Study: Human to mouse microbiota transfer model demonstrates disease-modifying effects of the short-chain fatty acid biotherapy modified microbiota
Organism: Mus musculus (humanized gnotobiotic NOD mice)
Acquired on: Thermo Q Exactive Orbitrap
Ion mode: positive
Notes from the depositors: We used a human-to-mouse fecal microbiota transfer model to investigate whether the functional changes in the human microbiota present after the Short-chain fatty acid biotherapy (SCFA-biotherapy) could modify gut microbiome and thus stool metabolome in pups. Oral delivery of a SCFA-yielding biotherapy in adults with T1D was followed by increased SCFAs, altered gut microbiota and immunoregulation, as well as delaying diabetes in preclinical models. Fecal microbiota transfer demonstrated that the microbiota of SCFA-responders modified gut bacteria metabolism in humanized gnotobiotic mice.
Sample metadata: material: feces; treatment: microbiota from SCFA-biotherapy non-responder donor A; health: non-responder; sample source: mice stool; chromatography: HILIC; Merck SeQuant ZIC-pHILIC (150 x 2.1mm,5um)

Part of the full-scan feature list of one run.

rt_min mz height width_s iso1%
20.21 246.134 1.5e6 32 -
20.23 393.169 3.6e6 27 21
20.23 465.272 3.3e6 11 24
20.23 137.108 2.1e6 38 -
20.23 206.139 1.7e6 30 -
20.23 306.182 1.5e6 35 25
20.23 227.150 1.2e6 27 -
20.24 380.182 5.2e6 22 22
20.24 303.167 2.4e6 13 -
20.24 215.656 2.3e6 12 23
20.24 357.222 1.9e6 20 -
20.24 449.241 1.6e6 26 -
20.24 374.204 1.5e6 20 -
20.24 258.134 1.3e6 27 -
20.29 337.176 1.9e6 31 26
20.31 264.171 2.8e6 31 24
20.31 399.197 2.0e6 15 -
20.32 282.182 4.3e6 33 -
20.32 299.143 1.3e6 18 -
20.34 392.219 3.3e6 18 -
20.34 336.192 2.6e6 29 -
20.34 295.184 1.9e6 17 -
20.34 263.161 1.4e6 20 -
20.34 222.113 1.1e6 35 -
20.35 367.186 1.7e6 20 -
20.35 418.220 1.2e6 16 -
20.35 425.214 1.2e6 52 -
20.37 155.118 1.5e6 22 -
20.37 254.648 1.5e6 18 -
20.37 182.129 1.1e6 18 -
20.37 262.664 1.1e6 9 -
20.37 324.145 1.0e6 93 -
20.39 280.166 3.4e6 16 17
20.39 391.234 2.0e6 25 -
20.39 292.152 1.4e6 20 -
20.39 346.209 1.4e6 14 -
20.39 272.197 1.3e6 29 -
20.39 368.218 1.2e6 49 -
20.39 324.165 1.1e6 19 -
20.40 151.636 2.3e6 15 -
20.40 301.176 2.2e6 33 -
20.40 128.954 1.4e6 137 -
20.42 322.177 3.0e6 38 -
20.42 424.209 1.4e6 28 -
20.43 194.118 2.1e6 210 -
20.43 395.202 1.2e6 19 -
20.45 309.166 5.0e6 36 -
20.45 325.176 2.2e6 30 -
20.45 344.190 1.6e6 20 -
20.45 394.198 1.4e6 32 -
20.45 162.929 1.1e6 51 -
20.45 270.134 1.0e6 31 -
20.46 302.244 5.0e6 12 17
20.46 373.173 3.1e6 34 29
20.46 445.242 1.9e6 15 30
20.46 276.171 1.7e6 26 -
20.48 312.192 4.2e6 21 22
20.48 326.171 1.3e6 16 -
20.50 144.618 3.5e6 14 -
20.50 201.124 3.3e6 30 -
20.50 151.639 3.1e6 13 -
20.50 224.129 2.7e6 73 -
20.50 295.166 2.4e6 37 -
20.50 576.256 1.2e6 15 -
20.51 179.118 2.4e6 73 -
20.51 340.188 2.2e6 20 -
20.51 338.146 2.1e6 25 -
20.51 305.150 1.3e6 33 -
20.51 412.209 1.2e6 40 -
20.51 402.234 1.2e6 20 -
20.51 475.326 1.2e6 62 -
20.53 268.166 4.7e6 36 16
20.53 327.192 4.5e6 17 -
20.53 356.182 3.5e6 25 18
20.53 217.155 2.3e6 14 -
20.53 366.202 2.1e6 23 -
20.53 296.161 1.8e6 17 -
20.53 294.677 1.0e6 15 -
20.54 125.108 1.1e6 23 -
20.59 383.229 2.6e6 11 -
20.59 149.108 1.7e6 42 -
20.59 357.250 1.3e6 12 -
20.59 151.601 1.1e6 17 -
20.59 179.129 1.0e6 12 -
20.61 437.204 4.7e6 14 26
20.61 384.213 3.8e6 29 -
20.61 371.181 2.9e6 49 -
20.61 398.228 1.8e6 22 -
20.62 359.163 2.2e6 16 -
20.64 451.256 1.5e6 11 -
20.64 404.251 1.5e6 13 -
20.65 153.103 4.5e6 23 8
20.67 367.234 5.3e6 15 -
20.67 377.219 3.4e6 15 24
20.67 302.172 3.1e6 15 -
20.67 310.176 2.8e6 51 -
20.67 293.161 2.4e6 17 -
20.67 288.164 1.6e6 12 -
20.67 331.186 1.4e6 10 -
20.68 341.219 5.4e6 13 18
20.68 251.139 3.7e6 18 17
20.68 364.187 3.0e6 35 -
20.68 232.097 1.5e6 60 -
20.70 407.229 3.0e6 17 24
20.70 281.150 2.9e6 20 -
20.72 243.171 1.3e6 33 -
20.73 368.238 1.1e6 13 -
20.73 333.178 1.1e6 17 -
20.75 416.206 5.3e6 26 -
20.75 372.213 4.4e6 24 -
20.75 324.191 2.8e6 29 18
20.75 355.186 2.6e6 36 -
20.75 200.140 1.8e6 21 -
20.75 278.187 1.5e6 20 -
20.75 481.214 1.5e6 15 -
20.78 401.251 3.2e6 9 16
20.78 369.166 1.3e6 57 -
20.78 273.127 1.2e6 12 -
20.78 385.197 1.0e6 52 -
20.79 353.171 1.8e6 14 -
20.81 354.203 5.3e6 31 24
20.81 250.156 3.3e6 15 -
20.81 165.103 2.9e6 35 -
20.81 411.236 2.5e6 13 -
20.81 116.107 1.9e6 19 -
20.81 361.175 1.3e6 15 -
20.81 326.171 1.1e6 17 -
20.83 357.225 3.1e6 12 17
20.83 279.134 1.0e6 21 -
20.84 117.102 1.5e6 19 -
20.84 381.164 1.5e6 30 -
20.84 249.145 1.1e6 18 -
20.84 383.181 1.1e6 16 -
20.86 370.198 2.3e6 28 -
20.86 413.248 1.3e6 10 -
20.87 316.162 2.6e6 24 -
20.87 431.261 1.4e6 15 -
20.87 100.076 1.1e6 29 -
20.89 102.092 1.1e6 25 -
20.90 293.171 3.1e6 17 -
20.90 399.175 2.8e6 40 -
20.90 255.656 2.0e6 14 -
20.90 413.252 1.3e6 12 -
20.90 236.150 1.3e6 26 -
20.92 298.190 4.9e6 13 -
20.92 352.187 4.4e6 24 21
20.92 270.144 4.0e6 18 -
20.92 401.242 1.5e6 10 -
20.92 471.220 1.2e6 12 -
20.92 355.234 1.1e6 14 -
20.94 402.222 2.1e6 15 -
20.94 301.188 1.7e6 12 -
20.95 464.236 1.6e6 13 -
20.95 527.273 1.4e6 15 -
20.97 283.166 5.0e6 35 -
20.97 137.610 4.4e6 12 -
20.97 266.150 3.9e6 12 16
20.97 287.670 3.5e6 18 -
20.97 265.119 1.6e6 34 -
20.97 336.173 1.1e6 22 -
20.98 527.236 1.9e6 13 37
20.98 274.213 1.9e6 13 -
20.98 403.207 1.6e6 15 -
20.98 314.160 1.6e6 19 -
20.98 302.143 1.3e6 14 -
20.98 284.161 1.1e6 12 -
21.00 391.215 1.6e6 17 -
21.00 289.166 1.1e6 19 -
21.01 362.204 3.0e6 14 -
21.01 228.170 1.3e6 21 -
21.01 455.243 1.2e6 12 -
21.03 262.155 4.0e6 27 -
21.03 384.226 3.9e6 21 -
21.03 327.204 1.3e6 10 -
21.03 428.205 1.1e6 13 -
21.05 106.086 2.1e6 9 -
21.05 444.234 1.6e6 11 -
21.05 291.156 1.4e6 24 -
21.05 303.169 1.3e6 15 -
21.06 429.246 2.5e6 21 -
21.06 224.141 2.1e6 12 -
21.06 263.139 1.4e6 45 -
21.06 218.139 1.3e6 23 -
21.06 232.166 1.2e6 16 -
21.06 216.135 1.0e6 14 -
21.09 442.219 1.2e6 19 -
21.11 297.145 4.8e6 22 14
21.11 244.154 1.3e6 16 -
21.11 435.198 1.1e6 14 -
21.11 409.164 1.0e6 13 -
21.12 215.129 1.8e6 19 -
21.12 141.114 1.6e6 81 -
21.12 239.160 1.5e6 12 -
21.14 383.194 5.2e6 20 -
21.14 327.155 3.6e6 36 -
21.14 106.086 3.5e6 17 -
21.14 374.193 3.5e6 16 -
21.14 325.189 2.1e6 19 -
21.14 290.172 1.3e6 19 -
21.14 338.172 1.2e6 23 -
